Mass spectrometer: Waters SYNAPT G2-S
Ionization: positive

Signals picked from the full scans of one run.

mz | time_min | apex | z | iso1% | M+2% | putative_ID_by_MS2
181.073 | 1.98 | 2.8e6 | - | - | - |
132.045 | 1.98 | 4.3e4 | - | - | - |
201.124 | 1.98 | 4.2e4 | - | - | - |
195.113 | 1.98 | 2.4e4 | - | - | - |
275.111 | 1.98 | 1.6e4 | - | - | - |
130.050 | 1.98 | 1.5e4 | - | - | - |
172.038 | 1.98 | 1.2e4 | - | - | - |
255.134 | 1.98 | 1.0e4 | - | - | - |
286.140 | 1.98 | 1.0e4 | - | - | - |
248.131 | 1.98 | 1.0e4 | - | - | - |
209.129 | 1.98 | 9.0e3 | - | - | - |
277.117 | 1.98 | 8.7e3 | - | - | - |
229.118 | 1.98 | 8.7e3 | - | - | - |
265.118 | 1.98 | 7.4e3 | - | - | - |
178.051 | 1.98 | 6.5e3 | - | - | - |
164.071 | 1.98 | 6.3e3 | - | - | - |
176.071 | 1.98 | 6.1e3 | - | - | - |
238.107 | 1.98 | 5.8e3 | - | - | - |
116.071 | 1.98 | 5.6e3 | - | - | - |
267.133 | 1.98 | 5.5e3 | - | - | - |
224.129 | 1.98 | 5.2e3 | - | - | - |
172.097 | 1.98 | 5.1e3 | - | - | - |
250.109 | 1.98 | 5.0e3 | - | - | - |
173.056 | 1.98 | 4.6e3 | - | - | - |
269.111 | 1.98 | 4.4e3 | - | - | - |
367.100 | 1.98 | 3.9e3 | - | - | - |
218.081 | 1.98 | 3.7e3 | - | - | - |
243.084 | 1.98 | 3.6e3 | - | - | - |
178.123 | 1.98 | 3.5e3 | - | - | - |
183.113 | 1.98 | 3.4e3 | - | - | - |
222.113 | 1.98 | 3.3e3 | - | - | - |
155.071 | 1.98 | 2.9e3 | - | - | - |
206.118 | 1.98 | 2.9e3 | - | - | - |
154.087 | 1.98 | 2.8e3 | - | - | - |
188.071 | 2.04 | 7.2e5 | - | - | - | C11H10NO2+
146.061 | 2.04 | 3.2e5 | - | - | - |
316.175 | 2.04 | 1.0e5 | - | - | - |
144.081 | 2.04 | 9.9e4 | - | - | - |
118.066 | 2.04 | 9.0e4 | - | - | - |
121.029 | 2.04 | 6.9e4 | - | - | - |
205.097 | 2.04 | 6.7e4 | - | - | - |
385.147 | 2.04 | 5.2e4 | 1 | 17 | - |
399.126 | 2.04 | 4.7e4 | 1 | 18 | - |
281.113 | 2.04 | 3.7e4 | - | - | - |
302.196 | 2.04 | 2.7e4 | 1 | 19 | - |
211.058 | 2.04 | 1.8e4 | - | - | - |
235.108 | 2.04 | 1.6e4 | - | - | - |
134.061 | 2.04 | 1.6e4 | - | - | - |
132.081 | 2.04 | 1.6e4 | - | - | - |
123.045 | 2.04 | 1.5e4 | - | - | - |
360.201 | 2.04 | 1.3e4 | - | - | - |
281.150 | 2.04 | 1.2e4 | - | - | - |
197.092 | 2.04 | 1.1e4 | - | - | - |
115.055 | 2.04 | 1.0e4 | - | - | - |
139.039 | 2.04 | 7.1e3 | - | - | - |
160.076 | 2.04 | 6.9e3 | - | - | - |
252.085 | 2.04 | 6.3e3 | - | - | - |
190.087 | 2.04 | 6.1e3 | - | - | - |
423.089 | 2.04 | 6.1e3 | - | - | - |
255.085 | 2.04 | 5.6e3 | - | - | - |
111.045 | 2.04 | 4.9e3 | - | - | - |
212.090 | 2.04 | 4.9e3 | - | - | - |
326.159 | 2.04 | 4.5e3 | - | - | - |
163.040 | 2.04 | 4.4e3 | - | - | - |
258.078 | 2.04 | 4.3e3 | - | - | - |
167.070 | 2.04 | 3.8e3 | - | - | - |
211.108 | 2.04 | 3.8e3 | - | - | - |
117.071 | 2.04 | 3.6e3 | - | - | - |
169.050 | 2.04 | 2.8e3 | - | - | - |
153.055 | 2.12 | 8.1e4 | - | - | - |
125.060 | 2.12 | 3.8e4 | - | - | - |
338.087 | 2.12 | 3.1e4 | - | - | - |
317.120 | 2.12 | 3.0e4 | - | - | - |
162.056 | 2.12 | 2.4e4 | 1 | 11 | - |
309.142 | 2.12 | 2.1e4 | - | - | - |
195.065 | 2.12 | 2.0e4 | - | - | - |
197.129 | 2.12 | 1.3e4 | - | - | - |
346.222 | 2.12 | 1.2e4 | - | - | - |
165.055 | 2.12 | 1.0e4 | - | - | - |
210.113 | 2.12 | 8.6e3 | - | - | - |
151.076 | 2.12 | 7.2e3 | - | - | - |
387.161 | 2.12 | 6.6e3 | - | - | - |
194.081 | 2.12 | 5.8e3 | - | - | - |
327.141 | 2.12 | 5.7e3 | - | - | - |
425.142 | 2.12 | 5.2e3 | 1 | 31 | - |
371.095 | 2.12 | 4.6e3 | - | - | - |
156.103 | 2.12 | 4.0e3 | - | - | - |
427.158 | 2.12 | 3.5e3 | - | - | - |
236.091 | 2.12 | 3.5e3 | - | - | - |
215.090 | 2.12 | 3.1e3 | - | - | - |
409.109 | 2.12 | 3.0e3 | - | - | - |
272.093 | 2.18 | 2.2e4 | 1 | 13 | - |
263.139 | 2.18 | 9.6e3 | - | - | - |
149.060 | 2.18 | 8.0e3 | - | - | - |
423.126 | 2.18 | 6.3e3 | - | - | - |
227.139 | 2.18 | 5.4e3 | - | - | - |
403.157 | 2.18 | 4.3e3 | - | - | - |
274.110 | 2.18 | 4.1e3 | - | - | - |
379.100 | 2.18 | 4.0e3 | - | - | - |
193.049 | 2.18 | 3.8e3 | - | - | - |
